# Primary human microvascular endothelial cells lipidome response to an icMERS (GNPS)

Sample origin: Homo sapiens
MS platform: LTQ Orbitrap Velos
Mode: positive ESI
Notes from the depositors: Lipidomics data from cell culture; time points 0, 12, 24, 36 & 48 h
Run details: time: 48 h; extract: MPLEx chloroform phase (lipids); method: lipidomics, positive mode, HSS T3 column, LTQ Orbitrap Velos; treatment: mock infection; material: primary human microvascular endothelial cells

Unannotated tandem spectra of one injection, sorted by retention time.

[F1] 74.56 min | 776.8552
776.8572;1.000
300.3253;0.264
272.2943;0.130
296.3305;0.062
758.8456;0.041
356.3877;0.039
268.2993;0.036
282.3152;0.026
216.2316;0.016
184.0728;0.011

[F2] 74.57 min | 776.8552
759.9411;1.000
759.0876;0.343
300.3495;0.223
272.3018;0.097
356.4310;0.086
296.3469;0.029
301.3256;0.028
758.2961;0.028
731.0085;0.024

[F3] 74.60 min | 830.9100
814.0012;1.000
812.9759;0.601
732.9183;0.298
796.0182;0.141
184.0667;0.132
801.1250;0.065
799.0426;0.060

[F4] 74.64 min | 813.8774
796.9014;1.000
560.6362;0.326
796.0056;0.287
788.0541;0.177
546.7481;0.169
787.0465;0.168
532.5836;0.161
716.8375;0.121
758.9382;0.120
770.9289;0.115

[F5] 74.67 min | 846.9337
846.9351;1.000
590.6588;0.090
534.5967;0.050
828.9263;0.043
591.6629;0.040
829.9288;0.027
535.5996;0.017
830.9331;0.007
562.6280;0.007
594.6544;0.007

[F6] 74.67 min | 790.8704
790.8752;1.000
592.6738;0.105
772.8651;0.071
300.3252;0.060
356.3876;0.058
534.6053;0.051
184.0723;0.046
328.3553;0.024
97.1005;0.023
506.5659;0.023

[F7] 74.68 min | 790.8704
773.9028;1.000
773.0084;0.320
605.5724;0.314
592.7309;0.287
552.6784;0.062
184.0905;0.036
745.0082;0.030
771.9313;0.028
534.6313;0.028
758.8106;0.028

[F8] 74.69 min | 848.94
848.9419;1.000
591.6632;0.850
535.6002;0.442
829.9298;0.407
590.6597;0.316
592.6666;0.280
534.5976;0.214
830.9335;0.198
296.3311;0.151
536.6039;0.131

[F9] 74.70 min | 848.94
830.2271;1.000
591.9867;0.303
591.0073;0.153
536.0052;0.128
535.0269;0.082

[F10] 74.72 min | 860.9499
843.7866;1.000
842.2534;0.047
370.4529;0.032
197.1383;0.022
576.7134;0.018
650.8540;0.018
211.1426;0.017
183.2249;0.016
826.0691;0.014
577.7375;0.012

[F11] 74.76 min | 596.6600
357.4450;1.000
358.4181;0.672
356.4765;0.350

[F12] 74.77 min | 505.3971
109.1010;1.000
111.1158;0.760
123.1160;0.640
91.1214;0.632
197.8371;0.601
495.1278;0.598
246.0925;0.588
349.6566;0.578
295.1992;0.564
95.9435;0.554
